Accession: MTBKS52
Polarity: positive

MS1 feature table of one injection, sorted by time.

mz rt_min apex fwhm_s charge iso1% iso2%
107.067 0.08 5.1e0 4 - - -
143.967 0.09 1.4e1 5 - - -
111.026 0.09 5.1e0 7 - - -
155.006 0.10 2.3e1 7 - - -
102.090 0.10 1.4e1 4 - - -
141.001 0.10 7.1e0 5 - - -
102.094 0.11 1.6e1 3 - - -
149.951 0.11 8.2e0 2 - - -
128.959 0.12 2.9e1 10 - - -
158.011 0.12 7.1e0 5 - - -
140.962 0.14 5.1e0 3 - - -
142.967 0.15 1.4e1 5 - - -
391.281 0.18 4.1e0 3 - - -
130.971 0.20 2.4e1 7 - - -
117.938 0.20 2.0e1 7 - - -
186.964 0.20 1.6e1 4 - - -
102.013 0.20 5.1e0 3 - - -
185.989 0.23 1.4e1 12 - - -
258.891 0.23 5.1e0 5 - - -
149.954 0.25 4.1e0 4 - - -
182.981 0.25 1.1e1 4 - - -
129.962 0.25 5.1e0 4 - - -
102.094 0.27 2.0e1 8 - - -
100.934 0.28 3.0e0 4 - - -
101.966 0.29 6.1e0 4 - - -
111.981 0.29 4.2e0 4 - - -
135.949 0.30 1.2e1 10 - - -
142.966 0.31 1.7e1 10 - - -
184.987 0.32 7.1e0 5 - - -
186.960 0.34 2.0e1 4 - - -
107.073 0.34 6.1e0 7 - - -
155.004 0.36 2.0e1 6 - - -
107.951 0.36 6.1e0 5 - - -
139.972 0.37 1.4e1 7 - - -
275.893 0.37 5.1e0 5 - - -
116.950 0.37 3.0e0 4 - - -
102.947 0.37 3.0e0 4 - - -
143.960 0.39 1.8e1 3 - - -
182.977 0.39 9.1e0 5 - - -
155.009 0.41 2.2e1 4 - - -
139.968 0.41 1.3e1 10 - - -
130.968 0.43 2.9e1 13 - - -
156.971 0.44 5.9e0 6 - - -
453.771 0.44 3.0e0 4 - - -
118.952 0.46 1.3e1 7 - - -
143.966 0.47 1.7e1 4 - - -
158.963 0.48 4.0e1 6 - - -
303.890 0.48 7.1e0 3 - - -
156.011 0.48 4.9e0 5 - - -
117.934 0.50 1.5e1 6 - - -
281.051 0.50 6.1e0 3 - - -
223.070 0.51 5.1e0 3 - - -
146.939 0.51 5.1e0 3 - - -
117.939 0.52 1.3e1 6 - - -
155.003 0.52 1.8e1 4 - - -
186.965 0.52 1.6e1 5 - - -
102.096 0.53 1.7e1 6 - - -
111.971 0.53 3.0e0 5 - - -
142.964 0.56 1.4e1 6 - - -
118.941 0.57 8.5e0 5 - - -
100.933 0.57 7.1e0 2 - - -
143.960 0.58 1.7e1 5 - - -
114.965 0.58 8.1e0 5 - - -
114.969 0.59 1.1e1 5 - - -
130.971 0.60 2.4e1 9 - - -
155.005 0.61 2.3e1 7 - - -
186.960 0.61 1.8e1 6 - - -
149.956 0.61 1.1e1 3 - - -
186.966 0.63 1.5e1 5 - - -
193.920 0.63 4.1e0 3 - - -
128.954 0.64 2.5e1 7 - - -
139.965 0.64 1.2e1 6 - - -
118.948 0.65 1.1e1 8 - - -
102.092 0.66 1.8e1 9 - - -
147.052 0.70 3.9e1 3 - - -
123.045 0.70 3.6e1 3 - - -
301.903 0.70 2.8e1 3 - - -
756.847 0.70 1.8e1 3 - - -
644.851 0.71 3.7e1 4 - - -
411.919 0.71 3.5e1 3 - - -
557.850 0.71 3.0e1 4 - - -
105.005 0.71 2.4e1 4 - - -
512.821 0.71 2.0e1 3 - - -
124.044 0.71 1.7e1 4 - - -
901.791 0.71 1.2e1 3 - - -
332.852 0.71 9.1e0 5 - - -
215.917 0.72 3.9e1 4 - - -
113.970 0.72 2.1e1 3 - - -
586.807 0.72 2.0e1 4 - - -
616.840 0.72 1.1e1 4 - - -
358.854 0.72 1.0e1 4 - - -
359.841 0.72 6.1e0 3 - - -
149.957 0.73 3.2e1 3 - - -
105.967 0.73 1.3e1 5 - - -
133.001 0.74 2.6e1 4 - - -
130.017 0.74 2.2e1 3 - - -
850.616 0.78 3.2e1 3 - - -
1226.454 0.79 4.0e1 2 - - -
247.061 0.87 2.1e1 3 - - -
1408.412 0.94 4.3e1 3 - - -
